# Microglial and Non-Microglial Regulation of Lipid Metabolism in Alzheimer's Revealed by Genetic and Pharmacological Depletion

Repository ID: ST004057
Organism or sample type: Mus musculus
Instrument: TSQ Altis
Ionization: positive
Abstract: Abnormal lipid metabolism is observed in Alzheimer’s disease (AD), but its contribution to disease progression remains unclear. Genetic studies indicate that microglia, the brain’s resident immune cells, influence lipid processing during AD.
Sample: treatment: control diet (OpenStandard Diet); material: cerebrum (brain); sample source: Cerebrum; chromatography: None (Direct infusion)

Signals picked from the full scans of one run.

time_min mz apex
0.20 599.3 8.3e4
0.20 490.3 5.8e4
0.20 443.8 3.4e4
0.20 176.1 3.1e4
0.20 160.0 2.7e4
0.21 259.0 1.6e5
0.21 368.3 1.4e5
0.21 383.1 1.2e5
0.21 598.3 9.6e4
0.21 569.3 7.9e4
0.21 552.3 7.3e4
0.21 342.1 6.1e4
0.21 487.2 5.8e4
0.21 444.2 4.1e4
0.21 433.6 2.9e4
0.23 381.2 2.7e5
0.23 380.2 2.1e5
0.23 297.1 1.9e5
0.23 442.2 1.3e5
0.23 296.1 8.8e4
0.23 471.6 4.1e4
0.23 222.0 3.9e4
0.24 199.0 8.8e5
0.24 200.0 2.8e5
0.24 537.5 4.4e4
0.26 482.2 9.5e4
0.26 458.3 5.8e4
0.26 474.6 4.9e4
0.26 420.4 4.3e4
0.26 485.9 4.1e4
0.26 540.9 2.3e4
0.27 571.3 1.1e5
0.27 572.3 9.1e4
0.27 592.5 6.8e4
0.27 588.9 6.2e4
0.27 505.2 4.8e4
0.27 526.9 4.1e4
0.27 488.8 3.7e4
0.27 567.8 2.7e4
0.29 511.2 1.1e5
0.29 425.7 3.7e4
0.29 465.6 3.4e4
0.29 204.1 2.9e4
0.30 186.1 8.0e5
0.30 413.6 4.0e4
0.30 578.8 4.0e4
0.30 468.9 4.0e4
0.32 306.1 9.6e5
0.32 307.1 8.2e5
0.32 268.0 1.1e5
0.32 238.1 5.6e4
0.33 225.0 5.3e5
0.33 224.1 1.2e5
0.33 472.2 1.1e5
0.33 527.3 7.3e4
0.33 516.0 4.5e4
0.33 361.7 2.7e4
0.33 597.7 2.5e4
0.35 596.3 9.6e4
0.35 166.0 6.1e4
0.35 555.1 6.1e4
0.35 500.2 4.8e4
0.35 592.1 4.4e4
0.36 251.0 5.8e5
0.36 394.2 2.0e5
0.36 395.2 1.9e5
0.36 250.1 1.6e5
0.36 431.5 5.1e4
0.38 565.8 6.2e4
0.39 509.2 5.1e4
0.39 562.1 4.1e4
0.41 248.1 6.5e4
0.41 401.8 3.7e4
0.41 484.7 2.9e4
0.42 424.3 1.0e5
0.42 458.3 6.3e4
0.42 483.7 5.4e4
0.42 190.0 4.4e4
0.42 486.0 3.7e4
0.44 523.3 1.5e5
0.44 450.6 3.4e4
0.44 599.5 2.8e4
0.45 553.3 7.6e4
0.45 583.0 3.4e4
0.47 398.3 9.7e4
